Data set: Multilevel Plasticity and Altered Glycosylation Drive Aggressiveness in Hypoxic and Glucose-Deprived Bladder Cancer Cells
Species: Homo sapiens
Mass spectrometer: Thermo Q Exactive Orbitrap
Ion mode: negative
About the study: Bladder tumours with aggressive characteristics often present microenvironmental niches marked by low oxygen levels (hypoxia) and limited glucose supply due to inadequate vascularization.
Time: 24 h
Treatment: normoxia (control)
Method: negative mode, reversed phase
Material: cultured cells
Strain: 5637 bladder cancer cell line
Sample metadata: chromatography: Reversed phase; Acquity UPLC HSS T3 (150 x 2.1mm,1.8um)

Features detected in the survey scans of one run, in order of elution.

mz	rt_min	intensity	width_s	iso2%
278.8809	17.04	6.0e4	7	-
78.9579	17.06	6.3e4	17	-
174.8650	17.06	6.2e4	20	-
154.9469	17.06	5.7e4	15	-
424.8192	17.10	5.8e4	7	-
305.9105	17.13	6.2e4	36	-
178.9927	17.15	2.7e5	7	-
368.8451	17.15	6.9e4	65	-
336.8931	17.15	5.8e4	11	-
231.8544	17.17	6.3e4	8	-
186.8643	17.17	5.5e4	9	-
161.9327	17.19	6.9e4	27	-
197.8859	17.21	7.5e4	11	-
289.9385	17.21	5.1e4	9	-
276.8980	17.24	5.1e4	12	-
316.8267	17.24	4.9e4	9	-
244.9142	17.28	8.1e4	15	-
178.9234	17.30	8.3e4	84	-
307.8906	17.30	8.0e4	48	-
219.0513	17.30	6.2e4	9	-
295.8943	17.30	5.8e4	7	-
316.8719	17.33	6.1e4	34	-
242.9170	17.33	5.4e4	9	-
150.9883	17.35	7.5e4	13	-
100.9525	17.35	6.4e4	12	-
280.8797	17.35	5.9e4	28	-
174.8650	17.35	5.8e4	9	-
436.8178	17.37	7.9e4	15	-
278.9434	17.37	6.2e4	16	-
167.8817	17.37	5.6e4	11	-
154.9468	17.37	5.4e4	8	-
190.9354	17.39	7.4e4	11	-
202.9611	17.39	6.2e4	24	-
186.8642	17.39	5.2e4	9	-
176.9789	17.41	6.7e4	45	-
242.9082	17.41	6.4e4	13	-
318.7993	17.41	5.2e4	13	-
229.9644	17.44	6.6e4	12	-
245.8602	17.44	6.3e4	17	-
165.9023	17.44	6.0e4	16	-
184.9630	17.44	5.5e4	8	-
337.8925	17.44	5.2e4	16	-
92.9190	17.46	6.6e4	25	-
118.9654	17.46	6.3e4	7	-
136.9317	17.48	6.8e4	17	-
243.9039	17.48	5.9e4	16	-
174.9429	17.50	6.7e4	9	-
445.8134	17.50	6.3e4	12	-
397.8566	17.50	5.4e4	9	-
117.0549	17.52	6.4e4	48	-
308.8995	17.52	5.9e4	8	-
436.8181	17.52	5.7e4	8	-
248.9133	17.55	6.8e4	29	-
134.0465	17.55	5.0e4	12	-
277.9048	17.57	6.3e4	19	-
305.9107	17.57	5.5e4	7	-
252.9041	17.57	5.2e4	8	-
176.9617	17.59	9.2e4	19	-
424.8192	17.61	7.5e4	29	-
295.8941	17.61	6.4e4	19	-
326.8536	17.63	5.7e4	13	-
178.9625	17.66	2.2e5	11	-
242.8768	17.66	7.4e4	61	-
276.8977	17.66	5.8e4	23	-
289.8547	17.66	5.6e4	37	-
136.8715	17.70	6.7e4	15	-
395.8307	17.70	6.5e4	23	-
322.8640	17.70	5.6e4	8	-
244.9141	17.70	5.5e4	11	-
242.9083	17.72	6.7e4	17	-
445.8131	17.72	6.6e4	8	-
148.9838	17.72	5.9e4	15	-
202.9611	17.72	5.8e4	15	-
218.8859	17.72	5.5e4	17	-
269.8333	17.72	5.3e4	16	-
318.7995	17.77	6.9e4	12	-
268.8747	17.77	6.2e4	13	-
289.9383	17.77	5.8e4	29	-
207.9142	17.79	7.3e4	12	-
515.7752	17.79	6.5e4	19	-
316.8715	17.81	5.8e4	8	-
186.8642	17.81	5.3e4	15	-
283.8525	17.83	6.5e4	11	-
